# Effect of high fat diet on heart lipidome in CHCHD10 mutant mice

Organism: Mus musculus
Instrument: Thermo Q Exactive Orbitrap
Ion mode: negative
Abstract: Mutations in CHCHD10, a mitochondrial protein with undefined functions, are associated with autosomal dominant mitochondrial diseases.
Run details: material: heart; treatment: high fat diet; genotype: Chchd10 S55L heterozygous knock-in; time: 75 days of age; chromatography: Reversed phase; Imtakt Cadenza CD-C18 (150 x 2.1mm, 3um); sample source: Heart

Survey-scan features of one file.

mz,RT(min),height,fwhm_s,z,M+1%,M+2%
1043.4662,9.82,7.6e4,11,1,52,-
976.4188,9.82,7.2e4,10,1,55,-
1007.4600,9.82,6.4e4,9,1,54,-
961.4633,9.84,9.1e4,11,1,57,24
467.3208,9.84,6.8e4,10,1,36,-
1081.4655,9.84,6.1e4,11,1,58,20
1065.4489,9.84,5.7e4,11,1,54,18
1013.4771,9.86,1.8e5,11,1,58,17
331.2648,9.90,7.5e4,10,1,26,-
949.5240,10.01,9.7e4,13,1,61,19
577.3461,10.14,5.3e4,11,1,39,33
604.3654,10.16,1.8e5,11,1,29,10
630.3809,10.18,2.8e5,10,1,34,7
603.3619,10.18,1.2e5,10,-,-,-
613.3905,10.18,8.0e4,10,1,36,-
567.3849,10.18,5.0e4,10,1,32,-
355.1590,10.20,1.4e5,10,1,23,-
442.1673,10.20,7.3e4,10,1,32,-
374.1328,10.20,6.7e4,10,1,23,29
255.2335,10.22,1.2e5,12,1,20,-
510.1547,10.22,6.4e4,11,1,41,-
1023.2264,10.22,5.3e4,10,1,35,-
381.1745,10.38,2.1e5,10,1,22,-
400.1483,10.38,1.0e5,11,1,26,35
423.3278,10.38,6.8e4,26,1,29,-
646.4285,10.38,5.9e4,10,1,60,-
248.9609,10.38,4.9e4,135,-,-,-
311.1693,10.41,5.8e5,22,1,17,4
281.2490,10.41,5.0e5,11,1,20,-
293.1764,10.41,2.9e5,26,1,18,-
297.1534,10.41,2.1e5,20,1,14,7
231.9320,10.41,1.6e5,25,-,-,-
468.1828,10.41,1.5e5,10,1,36,-
326.1883,10.41,1.0e5,22,1,12,-
459.1296,10.41,1.0e5,10,1,25,37
265.1484,10.41,9.3e4,10,1,12,-
536.1705,10.41,9.1e4,12,1,40,-
429.1798,10.41,8.2e4,9,1,16,26
366.2269,10.41,7.6e4,10,1,27,-
236.1058,10.41,7.1e4,26,1,19,-
634.8826,10.41,7.1e4,21,1,41,34
365.2257,10.41,7.1e4,10,-,-,-
221.1550,10.41,6.7e4,24,-,-,-
473.2835,10.41,6.5e4,25,1,37,-
457.1288,10.41,6.1e4,10,-,-,-
456.1301,10.41,5.6e4,10,-,-,-
650.9511,10.41,5.5e4,26,1,55,32
662.4235,10.41,5.2e4,7,1,50,-
235.9265,10.43,9.9e4,26,-,-,-
442.0909,10.43,8.9e4,10,1,19,81
472.1772,10.43,8.9e4,9,1,24,-
502.1024,10.43,5.9e4,12,-,-,-
486.2295,10.43,5.7e4,7,-,-,-
492.3469,10.49,5.4e5,11,1,27,5
560.3345,10.49,8.2e4,11,1,28,-
925.5237,10.53,4.0e5,15,1,51,16
947.5055,10.53,1.0e5,15,1,49,-
865.5050,10.67,1.7e5,11,1,57,17
971.5081,10.69,6.2e4,12,1,56,-
951.5392,10.86,8.9e4,14,1,51,21
579.3616,10.88,9.9e4,11,1,37,33
589.3907,10.88,6.2e4,11,1,39,-
606.3809,10.90,3.3e5,10,1,32,10
632.3965,10.92,4.4e5,10,1,38,7
605.3776,10.92,1.5e5,10,-,-,-
615.4063,10.92,1.1e5,10,1,34,9
569.4005,10.92,5.6e4,11,1,46,-
767.4888,10.96,2.2e5,11,1,47,13
841.5048,11.13,2.2e5,10,1,52,15
911.4633,11.15,7.5e4,13,2,89,-
605.4075,11.26,1.1e5,13,1,43,10
624.4262,11.26,5.9e4,11,1,34,-
658.4125,11.28,1.1e5,11,1,41,9
1013.4774,11.49,1.1e5,12,1,54,16
885.4921,11.49,8.3e4,15,1,48,13
1030.4670,11.51,8.5e4,11,1,42,14
945.4895,11.53,4.3e5,11,1,47,15
443.2483,11.67,4.9e4,15,1,35,17
743.4888,11.84,9.9e4,20,1,51,13
899.5316,11.90,8.3e4,11,1,44,-
927.5393,11.92,7.4e4,19,1,53,14
793.5045,11.97,4.7e5,11,1,48,13
867.5205,11.97,1.4e5,12,1,58,20
861.4921,11.97,5.5e4,11,1,49,16
876.4820,12.01,1.0e5,12,1,51,38
604.4630,12.03,1.7e5,12,1,38,8
949.5232,12.07,1.2e5,14,1,53,16
819.5206,12.11,8.0e4,9,1,53,17
880.5159,12.17,6.7e4,15,1,63,29
905.5212,12.28,9.5e4,12,1,57,18
905.4794,12.32,1.2e5,11,1,55,17
922.4694,12.32,5.0e4,11,1,44,-
837.4916,12.34,3.7e5,10,1,44,13
854.4797,12.34,1.7e5,10,1,42,-
827.4632,12.34,5.4e4,11,1,42,40
632.3962,12.36,8.0e4,11,1,38,-
616.4627,12.38,6.0e4,16,1,43,-
846.5885,12.44,8.1e4,12,1,54,15
843.5201,12.48,1.0e5,11,1,55,19
574.4522,12.50,5.1e4,11,1,34,-
